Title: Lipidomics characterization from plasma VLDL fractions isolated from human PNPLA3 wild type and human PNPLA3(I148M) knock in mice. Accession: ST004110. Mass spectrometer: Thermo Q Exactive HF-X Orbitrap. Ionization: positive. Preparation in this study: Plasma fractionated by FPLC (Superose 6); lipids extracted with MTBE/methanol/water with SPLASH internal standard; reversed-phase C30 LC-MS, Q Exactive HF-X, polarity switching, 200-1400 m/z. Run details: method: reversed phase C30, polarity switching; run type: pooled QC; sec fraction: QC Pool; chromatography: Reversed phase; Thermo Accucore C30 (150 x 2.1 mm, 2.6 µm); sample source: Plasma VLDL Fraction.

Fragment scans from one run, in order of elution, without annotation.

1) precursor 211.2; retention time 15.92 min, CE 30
m/z,Abundance
50.4,599
50.7,654
54.2,632
58.9,604
60.5,915
62.9,731
63.0,621
63.6,653
65.4,896
65.4,630
65.5,659
65.5,685
68.1,999
74.1,755
74.1,976
79.3,625
81.3,672
97.0,718
112.4,716
118.0,728
147.7,759
170.0,874
183.4,662

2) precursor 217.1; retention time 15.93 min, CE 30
m/z,Abundance
54.3,639
60.6,679
61.0,725
61.2,706
62.7,709
65.2,655
67.8,921
67.9,850
70.8,896
73.8,759
77.0,767
77.0,801
101.9,703
115.0,686
119.5,801
175.0,999
189.2,744

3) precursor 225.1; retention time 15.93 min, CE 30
m/z,Abundance
55.1,323
55.1,344
65.2,327
65.2,344
65.4,369
65.5,349
75.6,430
76.9,387
80.4,361
91.0,319
110.2,324
129.6,310
187.0,345
224.8,999

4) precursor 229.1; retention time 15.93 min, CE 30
m/z,Abundance
54.2,278
59.4,293
62.6,306
100.2,248
101.9,287
104.1,264
136.2,246
151.7,251
197.1,279
202.9,265
212.0,316
224.2,999

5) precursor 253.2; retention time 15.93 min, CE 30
m/z,Abundance
58.2,365
58.2,392
59.5,412
61.0,459
63.2,619
65.8,409
65.8,440
75.7,452
80.2,426
87.6,426
110.9,484
112.2,431
176.9,415
224.2,999
224.2,489

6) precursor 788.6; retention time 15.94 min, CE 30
m/z,Abundance
65.5,235
68.1,233
68.2,274
71.0,226
74.0,225
80.8,312
92.1,195
106.5,218
115.8,214
125.2,216
189.8,238
222.4,999
414.0,223
434.4,224
520.4,242
623.3,245
651.6,260

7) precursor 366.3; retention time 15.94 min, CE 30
m/z,Abundance
50.6,303
50.9,231
65.5,303
71.2,323
74.1,353
76.9,284
77.4,305
78.8,307
145.4,293
152.9,320
154.7,343
167.0,346
196.5,372
211.7,272
221.7,999
221.7,621
263.8,335
301.5,564
357.7,309

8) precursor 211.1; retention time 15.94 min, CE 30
m/z,Abundance
52.8,711
56.4,674
56.6,649
58.0,627
58.7,612
58.7,540
60.1,528
61.0,597
61.0,999
63.4,934
65.9,705
66.0,676
66.0,573
66.2,649
68.7,756
68.8,597
71.6,724
74.7,720
78.0,944
107.1,660
108.0,640
109.7,719
117.8,643
122.5,594
161.0,745

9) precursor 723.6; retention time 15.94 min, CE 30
m/z,Abundance
52.8,638
53.1,670
56.0,600
56.7,570
60.2,587
62.1,695
66.0,650
74.1,748
77.4,656
77.8,883
79.3,696
91.1,650
127.3,706
128.4,697
152.1,720
170.6,736
208.4,719
224.9,999
224.9,839
241.1,739
258.4,710
479.8,776

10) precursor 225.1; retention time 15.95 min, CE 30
m/z,Abundance
58.4,287
60.6,315
65.5,241
68.3,304
69.3,273
88.4,295
101.0,299
119.7,298
151.1,259
200.5,296
223.0,999

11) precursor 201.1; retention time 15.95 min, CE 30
m/z,Abundance
53.8,767
54.2,744
58.0,797
60.5,802
61.9,784
62.8,862
62.8,825
65.7,742
88.0,792
90.4,719
93.7,999
96.6,735
113.0,729
158.7,763
164.0,776
176.7,745

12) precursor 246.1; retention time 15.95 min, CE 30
m/z,Abundance
53.7,579
57.0,585
58.8,529
60.2,607
63.4,615
64.2,525
68.7,764
74.7,610
74.8,571
85.3,655
89.6,529
108.8,608
120.0,532
160.7,599
168.0,580
224.4,811
224.4,999

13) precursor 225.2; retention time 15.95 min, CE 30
m/z,Abundance
51.4,944
51.8,740
54.1,834
56.8,896
76.0,779
88.5,818
97.4,819
97.7,836
108.9,760
169.8,879
210.4,851
222.1,999

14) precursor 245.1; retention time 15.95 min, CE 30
m/z,Abundance
60.4,202
64.7,178
65.3,272
65.4,219
68.1,261
68.1,237
71.0,303
77.3,205
81.2,193
83.7,227
98.5,222
126.2,210
146.4,228
222.7,999

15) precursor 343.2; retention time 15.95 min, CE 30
m/z,Abundance
59.2,572
60.1,451
60.4,447
62.7,489
65.3,522
65.4,437
77.3,509
80.6,512
92.5,486
97.1,499
106.6,451
136.4,579
139.3,481
174.6,464
180.1,534
188.8,499
189.6,462
198.7,501
198.9,453
202.9,481
203.7,489
215.8,483
224.8,926
224.8,999
274.9,519
331.8,499

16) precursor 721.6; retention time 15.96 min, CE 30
m/z,Abundance
52.4,344
56.4,438
58.6,350
59.3,348
60.9,372
65.8,384
65.9,319
65.9,368
71.4,362
85.8,352
91.5,349
104.1,325
123.8,332
156.9,386
169.0,373
181.5,400
206.9,357
222.6,375
252.3,406
273.0,370
282.2,453
301.5,350
301.5,999
316.9,437
644.1,434
701.5,401

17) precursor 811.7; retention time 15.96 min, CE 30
m/z,Abundance
60.8,184
61.4,181
62.9,231
63.0,203
63.0,179
68.2,238
68.2,259
68.3,197
69.2,174
75.5,225
81.4,195
84.6,179
93.0,232
102.1,214
112.5,210
115.6,203
222.6,999
424.6,215
487.5,205
613.8,247
723.9,222
786.6,216

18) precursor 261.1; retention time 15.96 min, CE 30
m/z,Abundance
54.5,457
58.7,477
59.9,421
62.8,462
65.4,470
65.4,469
65.5,410
65.5,430
65.7,448
68.1,587
68.2,562
87.4,470
97.3,537
115.2,486
117.5,428
163.5,443
174.6,572
176.0,507
215.7,503
224.3,878
224.3,999

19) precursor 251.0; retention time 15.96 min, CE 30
m/z,Abundance
55.5,168
65.5,171
66.3,155
68.2,186
68.2,167
80.9,183
102.4,176
123.8,195
133.6,205
152.9,161
166.3,158
221.2,999

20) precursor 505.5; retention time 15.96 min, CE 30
m/z,Abundance
50.5,250
52.8,231
53.2,222
54.4,262
70.6,266
79.0,236
81.6,259
100.3,234
100.4,300
118.1,222
134.5,245
152.0,249
168.0,251
188.8,251
221.2,999
221.2,573
301.5,404
301.5,290
328.8,224
344.4,242
366.6,242
413.7,239
496.4,280

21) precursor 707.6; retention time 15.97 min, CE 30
m/z,Abundance
58.9,349
66.4,305
71.6,342
77.4,324
77.4,370
81.7,349
91.1,346
94.9,354
104.7,338
108.4,341
119.7,315
133.5,318
165.9,306
185.2,327
223.9,999
326.1,328
346.2,352
385.9,332
648.8,330

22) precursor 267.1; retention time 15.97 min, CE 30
m/z,Abundance
54.2,235
56.3,316
59.2,268
62.4,266
65.6,283
68.1,322
71.7,313
89.6,287
97.4,307
97.9,270
150.5,349
221.1,870
221.1,999

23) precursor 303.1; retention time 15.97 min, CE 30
m/z,Abundance
54.6,258
61.3,247
63.9,283
65.9,274
65.9,287
68.4,269
71.6,272
86.0,312
97.7,274
97.9,286
103.2,366
110.8,245
112.8,270
114.4,246
118.9,274
131.4,267
172.5,284
182.4,267
188.5,272
192.1,329
223.3,999

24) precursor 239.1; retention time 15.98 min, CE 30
m/z,Abundance
56.3,462
60.0,460
60.4,504
60.5,491
62.9,530
62.9,521
65.4,445
65.5,582
71.0,498
76.5,432
77.3,549
97.6,488
100.1,575
102.1,451
102.7,689
104.1,537
131.6,484
169.8,512
170.6,498
220.4,468
225.4,822
225.4,999

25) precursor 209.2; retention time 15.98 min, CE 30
m/z,Abundance
62.5,755
65.5,866
65.5,851
65.5,999
68.1,835
68.3,805
71.0,958
77.4,898
79.2,878
79.4,896
90.8,806
92.9,880
121.0,773
159.4,963
160.7,913

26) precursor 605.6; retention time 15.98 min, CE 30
m/z,Abundance
52.5,324
59.1,324
61.4,411
62.9,345
65.4,310
65.9,378
74.0,378
76.8,360
77.3,367
81.4,345
91.1,392
107.4,449
143.5,348
189.6,377
196.1,406
222.8,999
249.4,383
274.9,415
301.5,501
469.5,426
500.7,351

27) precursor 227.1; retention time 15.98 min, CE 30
m/z,Abundance
61.0,748
63.4,597
63.4,596
63.4,515
66.0,489
66.0,541
66.0,556
66.0,647
66.9,579
68.0,530
68.7,520
71.6,539
81.5,562
89.8,500
91.9,551
110.9,555
112.3,599
120.0,559
146.3,534
162.9,555
187.5,515
199.8,547
218.1,568
224.9,999
224.9,739

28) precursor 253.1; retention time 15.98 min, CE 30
m/z,Abundance
56.3,95
57.8,96
61.6,116
63.1,118
65.6,108
68.3,109
68.3,116
73.8,156
80.8,115
84.8,112
91.6,113
121.4,118
220.7,999

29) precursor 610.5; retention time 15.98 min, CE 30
m/z,Abundance
52.1,239
68.1,237
68.2,223
77.3,215
83.0,215
84.7,204
97.3,214
102.1,261
139.8,242
155.4,216
186.5,219
221.9,999
222.5,231
263.0,238
287.2,238
378.8,227
425.3,241
448.9,213
529.5,252

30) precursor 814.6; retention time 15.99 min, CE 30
m/z,Abundance
60.4,616
65.4,642
65.4,555
68.1,579
94.3,550
102.1,595
112.2,578
143.9,684
151.0,697
170.5,551
173.8,709
189.7,628
202.3,567
216.3,589
225.6,999
225.6,657
247.7,553
507.5,572

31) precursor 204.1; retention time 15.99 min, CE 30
m/z,Abundance
59.1,817
60.0,628
63.3,732
66.0,999
69.9,749
70.3,715
71.5,640
71.6,962
78.9,637
81.4,671
82.1,702
108.3,694
162.4,777

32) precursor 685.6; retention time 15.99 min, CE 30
m/z,Abundance
51.4,571
58.2,614
61.3,715
62.8,610
63.0,668
63.1,677
65.4,699
68.1,610
68.1,609
68.3,644
71.1,619
77.5,583
77.5,674
86.1,529
87.4,568
92.9,634
120.0,580
127.8,565
155.0,511
199.9,571
211.1,648
225.6,999
261.6,723
302.5,638
350.0,571
471.1,607
568.6,615
615.4,618

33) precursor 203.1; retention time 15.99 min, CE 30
m/z,Abundance
51.6,801
62.9,999
64.2,714
68.3,979
70.3,768
77.0,715
77.4,774
84.7,746
102.1,802
114.9,749

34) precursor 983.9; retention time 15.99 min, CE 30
m/z,Abundance
68.1,530
70.2,466
72.8,412
87.7,398
102.1,511
108.4,502
118.5,500
225.6,999
326.5,479
341.3,468
377.7,529
455.3,600
462.7,551
506.4,501
548.0,505
549.8,631
584.6,498

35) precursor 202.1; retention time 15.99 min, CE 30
m/z,Abundance
56.0,741
60.4,712
61.1,740
62.4,650
62.9,841
65.4,892
66.3,728
67.8,784
73.8,773
74.0,836
77.2,902
81.2,730
83.0,771
96.7,950
97.5,960
102.1,874
102.1,999
107.3,821
147.4,864

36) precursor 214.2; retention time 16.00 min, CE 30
m/z,Abundance
58.8,779
59.6,780
61.0,788
63.4,809
65.6,725
65.8,659
66.0,842
68.7,778
68.8,685
71.2,637
71.6,709
71.6,999
71.6,774
72.9,730
77.9,759
78.0,720
78.7,691
83.1,736
86.0,848
103.0,716

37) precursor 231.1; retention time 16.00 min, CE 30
m/z,Abundance
55.3,168
60.6,173
62.9,234
68.2,182
76.6,185
77.3,214
77.9,217
80.7,180
104.7,217
110.0,200
158.0,253
203.4,213
222.9,999

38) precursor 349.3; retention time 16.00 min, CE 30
m/z,Abundance
52.4,375
56.4,341
57.2,382
58.8,360
68.6,350
68.7,480
70.4,411
78.6,393
85.2,364
98.1,320
98.2,332
107.9,353
111.0,321
123.0,339
127.2,454
142.1,348
174.3,347
196.2,343
207.7,399
210.5,382
222.6,650
222.6,999
301.5,447

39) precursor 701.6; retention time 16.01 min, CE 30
m/z,Abundance
51.2,231
53.3,233
57.8,191
60.6,296
68.2,216
68.3,220
73.8,238
110.2,200
121.0,233
123.2,222
128.6,232
131.7,209
150.3,211
191.9,205
194.9,220
202.8,226
301.5,999
343.3,222
493.5,273

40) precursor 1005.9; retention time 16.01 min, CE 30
m/z,Abundance
71.0,508
80.8,486
97.2,483
102.3,547
110.8,432
113.4,462
115.4,407
157.6,486
207.0,481
223.8,887
223.8,999
231.0,491
301.5,764
487.5,475
712.6,497
